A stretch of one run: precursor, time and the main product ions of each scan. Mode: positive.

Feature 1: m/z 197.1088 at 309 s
70.030 35
72.046 17
98.029 59
100.046 7
124.083 34
153.041 10
154.050 100
163.061 6
169.110 20
197.109 28

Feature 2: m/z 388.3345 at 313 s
88.043 11
114.063 12
130.973 3
132.075 86
133.080 5
150.088 8
283.250 100
284.253 24
388.334 16

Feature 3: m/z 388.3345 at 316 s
88.043 9
114.061 11
130.975 7
132.076 48
150.089 8
223.045 5
225.024 15
283.251 100
284.255 21
388.333 14

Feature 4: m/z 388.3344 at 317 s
114.062 16
132.075 64
150.087 7
207.010 10
223.045 11
225.026 43
283.250 100
284.252 19
299.047 11
388.334 16

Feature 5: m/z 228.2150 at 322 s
88.043 15
102.061 17
116.078 7
125.042 7
130.094 4
130.975 5
228.215 100

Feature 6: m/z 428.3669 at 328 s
107.057 3
123.086 5
130.976 4
309.267 100
310.270 29
311.276 7
428.368 9

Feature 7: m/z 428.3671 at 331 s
148.987 4
309.266 100
310.271 24
311.278 10
428.368 4

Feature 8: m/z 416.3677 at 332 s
283.250 23
284.250 4
297.266 100
298.270 21
416.366 6

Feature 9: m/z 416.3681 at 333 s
283.249 64
284.252 18
297.266 100
298.269 23
416.367 9

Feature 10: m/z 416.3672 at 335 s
136.908 3
283.250 49
284.252 15
297.266 100
298.270 23
416.370 4

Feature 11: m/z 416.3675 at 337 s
95.055 5
205.017 4
251.028 5
283.249 100
284.255 16
285.254 5
297.268 53
298.271 11
416.361 6

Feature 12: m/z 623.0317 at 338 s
331.943 14
393.963 24
413.970 17
415.965 14
455.982 22
475.989 24
477.985 42
540.004 100
558.014 34
623.031 79

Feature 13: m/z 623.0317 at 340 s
331.942 12
393.963 22
413.970 14
415.966 14
455.982 20
475.989 23
477.985 40
540.004 100
558.014 29
623.031 82

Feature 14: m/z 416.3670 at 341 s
88.044 5
114.063 10
132.075 91
133.078 5
150.086 6
251.030 8
311.283 100
312.287 24
313.292 4
416.366 22

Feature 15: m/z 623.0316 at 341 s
331.943 11
393.964 20
413.970 12
415.966 13
455.983 22
475.989 21
477.985 37
540.004 100
558.015 33
623.031 77

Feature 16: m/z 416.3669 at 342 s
88.043 4
114.063 11
132.075 80
133.079 6
150.088 8
251.031 6
311.283 100
312.288 31
313.291 3
416.365 18

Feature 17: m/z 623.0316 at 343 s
331.944 12
393.963 23
413.970 13
415.966 13
455.982 20
475.989 22
477.985 39
540.004 100
558.015 34
623.031 81

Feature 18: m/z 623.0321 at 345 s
331.943 12
393.963 20
413.970 15
415.966 13
455.983 17
475.990 21
477.985 39
540.004 100
558.015 33
623.031 81

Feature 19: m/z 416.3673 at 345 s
88.042 4
114.063 6
132.076 68
133.080 6
150.088 4
311.283 100
312.285 24
313.287 4
416.365 15

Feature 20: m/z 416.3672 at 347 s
88.043 7
114.062 8
130.976 4
132.075 83
133.078 7
150.090 10
311.283 100
312.286 27
416.365 22

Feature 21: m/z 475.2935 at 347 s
223.044 3
251.031 98
252.035 12
269.049 4
307.098 100
308.101 22
363.163 75
364.166 22
419.226 4

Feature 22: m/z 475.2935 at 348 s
251.031 100
252.035 14
307.097 75
308.101 20
363.162 63
364.167 16
419.229 4

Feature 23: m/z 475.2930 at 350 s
251.031 100
252.035 17
269.043 4
307.097 81
308.101 19
363.163 66
364.166 15
419.228 5

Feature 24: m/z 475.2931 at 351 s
251.031 100
252.035 15
307.097 73
308.102 16
363.163 58
364.165 13
419.227 3

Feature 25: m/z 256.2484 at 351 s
88.044 10
97.037 2
102.062 9
116.077 2
130.096 3
144.111 2
158.131 2
186.167 2
200.184 2
256.248 100

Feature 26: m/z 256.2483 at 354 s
88.044 10
116.077 8
256.248 100

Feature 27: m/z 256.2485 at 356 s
88.044 15
102.062 12
114.062 3
116.079 8
130.097 4
200.181 2
256.248 100

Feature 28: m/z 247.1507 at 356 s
103.023 6
107.032 5
120.054 19
124.059 100
125.063 9
148.062 24
154.050 24
165.090 9

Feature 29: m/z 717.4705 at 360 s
109.072 3
163.988 3
176.970 3
194.982 100
523.469 20
524.470 6
717.471 12

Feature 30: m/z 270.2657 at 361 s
95.058 6
102.061 12
211.129 5
270.266 100

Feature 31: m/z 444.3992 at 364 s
311.282 100
312.287 27
325.299 7
444.400 10

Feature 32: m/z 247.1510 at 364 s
70.031 7
98.027 11
107.031 11
120.053 33
124.059 100
148.062 28
153.041 5
154.050 15
155.051 5
165.091 7

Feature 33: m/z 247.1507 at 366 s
120.054 37
124.059 100
148.062 30
149.063 5
154.050 25
172.090 7

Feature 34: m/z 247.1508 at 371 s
70.029 4
98.028 6
107.031 19
120.053 36
124.059 100
147.091 4
148.062 29
153.042 6
154.050 15
165.093 6

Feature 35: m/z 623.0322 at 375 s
331.944 13
393.964 24
413.971 17
415.966 15
455.983 21
475.990 23
477.986 37
540.004 100
558.015 32
623.032 75

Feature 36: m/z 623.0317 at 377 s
331.944 13
393.963 25
413.970 13
415.967 12
455.981 19
475.989 24
477.985 40
540.003 100
558.015 34
623.031 81

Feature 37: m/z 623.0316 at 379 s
331.943 12
393.964 23
413.970 16
415.966 13
455.983 21
475.990 22
477.986 39
540.004 100
558.016 33
623.032 78

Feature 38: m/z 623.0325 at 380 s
331.944 16
393.964 23
413.971 16
415.965 12
455.982 20
475.991 24
477.985 41
540.004 100
558.014 33
623.032 82

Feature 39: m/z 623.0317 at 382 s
331.944 11
393.963 22
413.970 15
415.965 14
455.983 21
475.990 23
477.985 42
540.004 100
558.015 32
623.032 73

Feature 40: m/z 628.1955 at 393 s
223.046 51
224.047 18
225.025 39
284.996 45
299.050 58
355.060 100
356.062 37
357.059 19
359.020 37
371.094 20

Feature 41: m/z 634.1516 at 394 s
223.050 13
224.045 9
225.039 15
227.029 8
286.993 15
300.048 10
301.043 14
357.061 18
358.059 16
634.152 100

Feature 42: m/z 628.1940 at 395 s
223.046 45
225.026 42
284.996 49
299.050 66
300.052 18
355.060 100
356.062 34
357.059 18
359.019 33
371.091 17

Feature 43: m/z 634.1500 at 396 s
223.049 10
225.044 10
284.993 9
285.997 10
301.045 23
356.060 12
357.059 32
358.057 19
361.020 11
634.150 100

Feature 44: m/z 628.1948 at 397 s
223.046 51
225.025 31
284.997 43
299.050 56
355.060 100
356.062 43
357.055 16
359.021 24
371.092 17
625.037 18

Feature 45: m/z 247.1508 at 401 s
83.028 6
98.030 4
107.031 5
120.053 19
124.059 100
125.063 11
148.063 17
154.050 11
165.093 5
189.093 5

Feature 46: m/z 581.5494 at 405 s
95.054 9
109.072 7
111.090 6
239.218 7
257.235 8
299.246 59
300.248 23
313.263 100
314.266 34
558.016 18

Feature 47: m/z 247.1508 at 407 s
107.031 4
120.052 15
124.059 100
125.060 7
148.063 16
154.050 7
165.090 10

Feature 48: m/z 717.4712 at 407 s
176.972 3
194.983 100
195.989 5
523.468 23
524.470 7
545.448 5
551.505 4
717.473 11

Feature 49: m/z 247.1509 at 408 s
83.028 6
98.028 4
107.030 6
120.053 12
124.060 100
125.061 5
148.062 22
154.051 4
165.089 7

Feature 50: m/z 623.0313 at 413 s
331.944 12
393.964 23
413.970 16
415.966 13
455.982 22
475.989 24
477.985 39
540.004 100
558.015 30
623.032 79

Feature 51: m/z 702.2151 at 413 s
223.046 39
225.026 19
284.997 30
299.048 44
355.060 100
356.060 38
357.059 17
359.019 38
371.092 19
429.083 22

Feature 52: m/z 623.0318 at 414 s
331.944 12
393.962 23
413.970 14
415.967 12
455.982 22
475.990 24
477.985 39
540.004 100
558.015 32
623.032 77

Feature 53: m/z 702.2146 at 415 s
223.046 40
225.025 23
284.997 32
299.050 43
355.061 100
356.060 36
357.059 19
359.019 44
371.091 19
429.083 22

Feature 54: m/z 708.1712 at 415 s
301.048 12
355.058 13
356.060 12
357.062 18
358.058 15
361.019 13
537.486 59
538.489 17
551.329 16
708.172 100

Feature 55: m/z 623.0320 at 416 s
331.943 14
393.964 25
413.970 14
415.966 15
455.983 19
475.989 24
477.985 41
540.004 100
558.015 31
623.032 82

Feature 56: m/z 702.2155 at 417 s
223.046 42
225.025 23
284.997 27
299.050 50
355.061 100
356.062 39
357.059 18
359.020 51
371.093 18
429.082 17

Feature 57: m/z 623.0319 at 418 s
331.943 15
393.963 26
413.970 15
415.967 14
455.982 20
475.989 24
477.985 41
540.004 100
558.015 34
623.032 78

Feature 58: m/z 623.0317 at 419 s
331.943 12
393.963 23
413.970 17
415.966 11
455.982 20
475.988 23
477.985 39
540.004 100
558.015 30
623.032 83

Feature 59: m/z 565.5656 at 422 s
281.282 22
282.266 93
283.268 23
299.293 20
300.296 6
309.315 15
310.299 100
311.303 22
327.327 16
565.567 9

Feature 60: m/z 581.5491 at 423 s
83.052 8
85.069 10
225.206 8
257.233 10
285.227 9
299.247 74
300.248 18
313.263 100
314.266 31
558.017 8

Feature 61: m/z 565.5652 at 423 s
281.281 7
282.266 100
283.270 24
299.292 16
300.298 4
309.314 10
310.299 82
311.302 21
327.327 18
328.327 5

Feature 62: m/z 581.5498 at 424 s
71.050 8
95.053 12
109.073 8
123.089 7
257.233 12
299.246 68
300.248 22
313.262 100
314.266 29
327.279 8

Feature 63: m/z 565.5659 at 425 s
281.282 19
282.266 99
283.268 24
299.295 21
309.315 13
310.299 100
311.303 26
327.327 19
328.329 5
565.564 6

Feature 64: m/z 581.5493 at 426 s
71.050 6
81.036 10
85.068 7
95.054 12
109.071 11
257.230 9
299.246 80
300.248 18
313.262 100
314.264 26

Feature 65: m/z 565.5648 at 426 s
281.281 14
282.266 84
283.268 18
299.293 19
309.314 15
310.298 100
311.303 22
327.327 16
328.330 4
565.565 5

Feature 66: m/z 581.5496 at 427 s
85.068 8
95.054 7
109.071 10
225.204 6
285.230 9
299.246 63
300.249 20
313.262 100
314.265 26
558.014 9

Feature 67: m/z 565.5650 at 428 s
281.280 14
282.266 100
283.269 24
299.293 17
300.296 4
309.314 14
310.299 91
311.302 23
327.326 20
328.329 5

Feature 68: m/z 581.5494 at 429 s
71.051 9
85.069 7
95.054 11
97.070 6
257.235 8
285.230 11
299.246 71
300.250 14
313.262 100
314.265 25

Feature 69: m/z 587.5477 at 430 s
475.998 2
558.015 12
584.272 1
585.470 2
586.043 3
587.548 100

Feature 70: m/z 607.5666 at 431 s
81.037 19
97.073 14
109.070 13
311.249 24
313.262 73
314.265 20
325.263 76
327.280 100
328.282 21
339.280 60

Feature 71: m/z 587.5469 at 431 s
310.301 2
393.957 1
475.179 3
475.994 2
531.243 2
558.015 10
586.047 4
587.547 100

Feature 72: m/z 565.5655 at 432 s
281.281 18
282.266 99
283.269 21
299.293 17
300.294 4
309.315 16
310.299 100
311.303 24
327.325 15
328.329 4

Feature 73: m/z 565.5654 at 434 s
281.283 15
282.266 100
283.269 20
299.294 16
300.299 4
309.314 13
310.299 95
311.303 23
327.326 16

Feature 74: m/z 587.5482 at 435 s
419.117 2
455.972 2
475.178 3
475.985 1
476.180 1
531.249 2
558.012 7
586.047 3
587.547 100

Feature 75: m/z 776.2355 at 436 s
223.045 35
284.997 31
299.050 40
355.061 100
356.062 34
357.060 20
359.020 38
360.020 15
371.092 22
429.081 22

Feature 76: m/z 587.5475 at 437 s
419.122 2
475.179 3
475.988 1
531.246 4
558.016 7
585.479 1
586.046 3
587.547 100

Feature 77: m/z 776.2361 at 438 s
223.047 29
225.026 20
284.997 24
299.050 51
355.061 100
356.061 38
357.059 21
359.019 45
371.094 19
429.082 23

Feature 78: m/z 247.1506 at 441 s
83.028 3
107.031 9
120.051 15
124.059 100
125.045 3
148.062 31
154.048 8
165.091 10
189.092 3

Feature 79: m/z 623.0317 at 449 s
331.944 12
393.963 23
413.971 14
415.965 14
455.982 21
475.990 23
477.985 40
540.004 100
558.016 35
623.032 82

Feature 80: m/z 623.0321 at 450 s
331.943 14
393.964 25
413.971 14
415.965 14
455.983 21
475.990 25
477.985 37
540.004 100
558.015 33
623.031 73

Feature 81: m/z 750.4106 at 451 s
198.958 3
621.533 3
693.349 4
709.382 100
710.385 39
711.382 46
712.384 15
713.392 3

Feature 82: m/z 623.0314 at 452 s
331.944 13
393.963 25
413.971 17
415.967 15
455.983 20
475.989 23
477.985 41
540.003 100
558.015 32
623.032 80

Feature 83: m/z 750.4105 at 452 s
194.984 3
198.956 5
709.381 100
710.387 49
711.381 55
712.384 17
713.396 4

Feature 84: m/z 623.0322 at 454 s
331.944 10
393.963 24
413.971 15
415.965 11
455.982 18
475.989 22
477.985 36
540.004 100
558.015 32
623.032 81

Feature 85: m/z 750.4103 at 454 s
198.955 5
709.382 100
710.386 55
711.380 52
712.383 24

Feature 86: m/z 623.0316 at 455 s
331.943 14
393.964 26
413.970 16
415.966 14
455.982 19
475.990 27
477.986 36
540.003 100
558.015 34
623.032 82

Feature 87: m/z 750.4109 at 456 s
194.984 3
198.954 4
693.358 3
709.382 100
710.386 49
711.382 53
712.384 24
713.385 4

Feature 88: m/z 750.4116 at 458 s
198.955 3
709.381 100
710.384 49
711.382 55
712.385 20
713.390 5

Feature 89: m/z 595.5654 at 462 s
124.060 12
239.225 9
285.234 10
299.246 32
310.298 23
313.263 100
314.266 28
327.279 49
327.326 12
593.296 18

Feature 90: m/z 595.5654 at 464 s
95.053 7
109.073 10
124.060 13
299.244 13
310.301 19
313.263 100
314.266 19
327.277 39
328.282 23
593.295 18

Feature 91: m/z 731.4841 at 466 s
124.058 7
194.983 100
195.987 5
297.266 4
537.485 14
538.486 13
648.549 5
661.574 8
662.589 8
731.483 11

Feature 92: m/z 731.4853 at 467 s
194.983 100
195.986 4
283.247 6
537.487 18
538.486 6
559.469 4
648.560 4
661.573 11
662.574 4
731.485 13

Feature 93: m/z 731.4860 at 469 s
124.060 6
194.983 100
195.987 5
297.269 8
311.285 5
537.490 11
538.491 5
661.577 12
662.574 6
731.480 11

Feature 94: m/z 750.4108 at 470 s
693.348 3
709.382 100
710.384 53
711.383 54
712.383 25
713.390 3

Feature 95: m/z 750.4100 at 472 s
693.346 3
709.383 100
710.387 48
711.382 52
712.386 22

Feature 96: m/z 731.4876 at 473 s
176.971 4
194.983 100
297.270 5
537.494 14
538.488 8
661.578 17
662.588 6
663.583 7
687.444 4
731.483 13

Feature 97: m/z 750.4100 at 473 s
709.382 100
710.385 50
711.381 55
712.384 23
713.388 4

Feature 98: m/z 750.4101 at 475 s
709.381 100
710.386 43
711.382 55
712.385 22
713.389 5

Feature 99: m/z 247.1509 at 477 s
83.027 4
107.030 13
120.053 6
124.060 100
125.062 8
148.062 20
154.049 5
165.089 10
189.090 4

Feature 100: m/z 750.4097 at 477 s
693.350 3
709.383 100
710.385 53
711.382 59
712.384 22

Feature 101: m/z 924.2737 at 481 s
223.045 15
299.049 37
355.061 100
356.062 30
357.057 21
359.020 45
371.093 40
429.083 37
430.085 16
445.115 14

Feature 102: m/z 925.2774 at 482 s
284.997 20
299.049 36
355.061 100
356.062 31
357.059 16
359.020 35
371.092 36
429.081 33
430.082 13
445.114 12

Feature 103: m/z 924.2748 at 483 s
223.045 19
284.996 22
299.049 41
355.060 100
356.062 37
357.058 23
359.019 38
371.092 35
372.092 18
429.082 35

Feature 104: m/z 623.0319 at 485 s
331.945 13
393.963 26
413.970 16
415.966 18
455.983 24
475.991 22
477.985 42
540.005 100
558.014 33
623.031 81

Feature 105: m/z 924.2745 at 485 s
223.046 18
281.038 16
299.049 33
355.061 100
356.061 32
359.022 42
360.019 16
371.094 47
372.095 15
429.083 34

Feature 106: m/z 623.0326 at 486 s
331.944 11
393.963 20
413.971 14
415.966 14
455.984 20
475.990 22
477.985 35
540.004 100
558.015 30
623.032 69

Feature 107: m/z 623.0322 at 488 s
331.944 12
393.964 22
413.971 14
415.966 16
455.983 20
475.989 23
477.986 39
540.004 100
558.016 32
623.032 84

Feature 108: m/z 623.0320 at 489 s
331.945 14
393.963 23
413.970 18
415.967 18
455.983 21
475.990 24
477.987 41
540.005 100
558.015 34
623.032 76

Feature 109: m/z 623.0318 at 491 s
331.942 14
393.963 26
413.971 13
415.965 14
455.983 22
475.990 23
477.985 37
540.004 100
558.016 37
623.031 76

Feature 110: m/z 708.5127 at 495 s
439.197 20
495.263 75
496.266 26
551.327 100
552.330 33
607.391 93
608.392 41
663.455 47
664.457 26
665.462 7

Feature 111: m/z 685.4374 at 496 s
685.437 100

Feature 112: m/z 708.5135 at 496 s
439.196 18
495.263 88
496.265 24
551.327 100
552.331 36
553.330 7
607.390 77
608.393 32
663.456 44
664.459 23

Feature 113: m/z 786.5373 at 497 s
105.040 34
122.069 35
124.059 100
495.263 45
551.328 63
552.327 30
607.390 56
608.396 26
663.453 50
664.457 25

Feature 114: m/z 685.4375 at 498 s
685.437 100

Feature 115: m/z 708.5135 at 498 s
439.197 16
495.263 86
496.265 37
551.327 100
552.330 35
607.392 86
608.393 39
609.395 10
663.455 51
664.457 29

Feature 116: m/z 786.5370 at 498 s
105.040 30
122.068 25
124.059 100
495.262 48
551.326 55
552.329 21
607.393 54
608.393 24
663.453 33
664.458 20

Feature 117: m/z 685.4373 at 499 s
685.437 100

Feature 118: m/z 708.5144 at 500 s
439.197 21
495.262 100
496.265 35
551.327 94
552.330 44
607.390 92
608.394 35
609.395 8
663.454 45
664.460 32

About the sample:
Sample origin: Staphylococcus sp.
MS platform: impact HD
Preparation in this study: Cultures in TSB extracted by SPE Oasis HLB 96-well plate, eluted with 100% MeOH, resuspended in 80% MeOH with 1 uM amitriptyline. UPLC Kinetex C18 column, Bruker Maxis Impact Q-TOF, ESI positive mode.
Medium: TSB
Setting: human skin isolate
Material: culture extract of skin isolate
Extract: SPE HLB, 100% MeOH elution
Dataset: Human Skin Microbiome Isolates
Tags: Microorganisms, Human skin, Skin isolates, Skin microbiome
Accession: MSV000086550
